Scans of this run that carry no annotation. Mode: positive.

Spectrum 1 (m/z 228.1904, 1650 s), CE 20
#mass;relative abundance
67.054;381
69.070;169
81.070;424
83.085;403
93.070;117
95.085;999
97.101;309
109.101;577
119.085;97
151.148;102
175.146;178
193.157;199

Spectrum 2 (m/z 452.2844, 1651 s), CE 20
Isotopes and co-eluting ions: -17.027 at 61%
#mass;relative abundance
155.009;912
173.019;314
263.235;564
337.275;999
339.288;677
417.240;739
419.256;539

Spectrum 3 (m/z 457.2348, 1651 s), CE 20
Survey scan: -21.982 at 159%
#mass;relative abundance
155.009;999
421.273;959

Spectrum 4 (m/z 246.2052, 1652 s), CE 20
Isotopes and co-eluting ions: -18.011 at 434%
#mass;relative abundance
246.206;999

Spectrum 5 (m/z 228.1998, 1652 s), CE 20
#mass;relative abundance
67.054;441
69.070;169
81.070;446
83.086;390
95.086;999
97.102;182
109.101;390
175.147;365
193.158;133

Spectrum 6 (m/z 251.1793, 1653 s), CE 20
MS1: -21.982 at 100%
#mass;relative abundance
250.178;999

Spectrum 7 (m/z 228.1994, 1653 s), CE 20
#mass;relative abundance
67.054;384
69.070;162
81.070;536
83.085;490
95.085;999
97.101;218
109.101;547
175.146;264
193.157;117

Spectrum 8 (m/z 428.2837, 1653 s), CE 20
#mass;relative abundance
155.010;522
313.273;999
314.278;194
393.243;753
394.245;207

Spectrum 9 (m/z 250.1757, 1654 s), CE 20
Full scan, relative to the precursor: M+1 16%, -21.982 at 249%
#mass;relative abundance
250.175;999

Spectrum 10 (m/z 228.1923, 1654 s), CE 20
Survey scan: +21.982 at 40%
#mass;relative abundance
67.054;482
69.070;309
81.070;415
83.085;351
95.085;999
97.100;193
109.101;559
175.148;230
193.157;122

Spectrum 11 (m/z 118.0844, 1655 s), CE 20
#mass;relative abundance
72.081;999
118.085;824

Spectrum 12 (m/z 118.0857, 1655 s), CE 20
#mass;relative abundance
118.085;999

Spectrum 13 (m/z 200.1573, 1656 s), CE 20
#mass;relative abundance
81.070;999

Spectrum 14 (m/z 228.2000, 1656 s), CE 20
#mass;relative abundance
67.054;466
69.070;271
81.070;455
83.086;197
93.070;150
95.085;999
97.102;269
109.102;681
111.080;154
175.147;209
193.160;136

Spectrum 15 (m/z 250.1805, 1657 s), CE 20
#mass;relative abundance
250.177;999

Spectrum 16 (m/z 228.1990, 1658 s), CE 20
#mass;relative abundance
67.055;532
69.070;165
81.069;448
83.086;401
95.085;999
97.101;231
109.102;666
133.101;149
175.147;309
193.158;246

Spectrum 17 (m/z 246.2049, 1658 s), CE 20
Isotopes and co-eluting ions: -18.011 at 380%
#mass;relative abundance
246.207;999

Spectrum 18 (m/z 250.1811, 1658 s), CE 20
#mass;relative abundance
250.178;999

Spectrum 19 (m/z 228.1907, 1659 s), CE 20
#mass;relative abundance
67.054;310
69.070;183
81.070;419
83.086;232
93.070;111
95.085;999
97.101;167
109.101;412
111.081;91
119.086;86
123.116;130
175.147;207
193.159;111
211.167;94

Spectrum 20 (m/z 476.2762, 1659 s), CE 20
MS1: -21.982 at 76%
#mass;relative abundance
250.178;999

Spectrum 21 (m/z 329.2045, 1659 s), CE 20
#mass;relative abundance
91.055;991
98.984;999

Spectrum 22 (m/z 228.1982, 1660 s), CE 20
#mass;relative abundance
67.054;318
69.069;158
81.069;430
83.086;349
95.086;999
97.102;183
109.101;562
151.148;101
175.146;122
193.158;92

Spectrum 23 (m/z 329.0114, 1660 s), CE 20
#mass;relative abundance
91.053;909
98.984;999

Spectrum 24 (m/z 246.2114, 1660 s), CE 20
#mass;relative abundance
246.207;999

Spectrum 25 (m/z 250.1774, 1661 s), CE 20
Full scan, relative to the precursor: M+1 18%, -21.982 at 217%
#mass;relative abundance
250.178;999

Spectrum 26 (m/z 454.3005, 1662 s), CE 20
#mass;relative abundance
155.009;674
263.238;306
337.277;999
338.279;444
339.289;684
341.306;353
417.239;406
419.258;561

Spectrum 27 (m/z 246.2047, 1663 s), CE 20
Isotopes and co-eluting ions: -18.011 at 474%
#mass;relative abundance
246.207;999

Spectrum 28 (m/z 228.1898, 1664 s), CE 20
#mass;relative abundance
67.054;338
69.070;313
81.070;438
83.086;360
95.086;999
97.102;213
109.101;442
123.117;102
175.148;201
193.158;138
211.171;113

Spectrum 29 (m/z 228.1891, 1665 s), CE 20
#mass;relative abundance
67.054;567
69.070;182
81.070;619
83.085;391
95.086;999
96.089;131
97.101;280
109.101;702
175.147;321
193.158;169

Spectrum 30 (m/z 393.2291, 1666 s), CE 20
#mass;relative abundance
149.023;999

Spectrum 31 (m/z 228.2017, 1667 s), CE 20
#mass;relative abundance
67.054;353
69.070;263
81.070;390
83.086;394
95.086;999
97.064;123
97.101;179
109.101;477
175.146;279
193.158;129

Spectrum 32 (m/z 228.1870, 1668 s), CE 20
#mass;relative abundance
67.054;380
69.070;200
81.070;422
83.086;279
85.064;120
93.070;124
95.086;999
97.064;128
97.101;296
109.101;475
123.116;100
151.148;97
175.148;209
193.158;167

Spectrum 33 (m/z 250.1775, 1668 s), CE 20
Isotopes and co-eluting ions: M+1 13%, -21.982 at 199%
#mass;relative abundance
250.175;999

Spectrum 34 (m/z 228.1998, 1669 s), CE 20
#mass;relative abundance
67.054;413
69.070;225
81.070;539
83.086;401
93.070;115
95.086;999
97.101;345
109.101;532
123.117;107
175.147;221
193.156;156

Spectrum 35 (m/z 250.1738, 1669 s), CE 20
#mass;relative abundance
250.177;999

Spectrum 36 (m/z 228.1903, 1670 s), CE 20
#mass;relative abundance
67.054;454
69.069;246
81.070;611
83.086;350
95.085;999
97.100;313
109.101;444
175.146;333
193.157;108

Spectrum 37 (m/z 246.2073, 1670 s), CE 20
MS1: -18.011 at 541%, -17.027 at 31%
#mass;relative abundance
81.070;270
246.206;999

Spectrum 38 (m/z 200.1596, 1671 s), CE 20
#mass;relative abundance
81.070;637
95.086;999

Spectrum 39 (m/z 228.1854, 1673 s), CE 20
#mass;relative abundance
67.054;297
69.070;188
81.070;381
83.086;228
93.070;104
95.086;999
97.101;170
109.101;421
123.116;105
133.101;114
175.147;218

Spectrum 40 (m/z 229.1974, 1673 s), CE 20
#mass;relative abundance
67.054;479
69.070;329
81.070;507
83.086;338
95.086;999
96.089;105
97.065;107
97.101;187
109.101;564
119.085;102
123.117;100
133.100;100
151.149;100
175.148;220
193.158;110

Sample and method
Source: Homo sapiens
Mass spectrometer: Bruker Impact II QqTOF
Study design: Serum metabolomics of adults with NAFLD-related cirrhosis, grouped as compensated or decompensated at baseline. The study asks whether serum metabolic signatures support gut microbial signatures of hepatic decompensation.
Sample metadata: clinical group: compensated NAFLD-related cirrhosis; material: serum; method: HILIC; SeQuant ZIC-pHILIC Column; Bruker Impact II QqTOF; chromatography: HILIC; SeQuant ZIC-pHILIC Column
Data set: Cirrhosis-related metabolomics study
Accession: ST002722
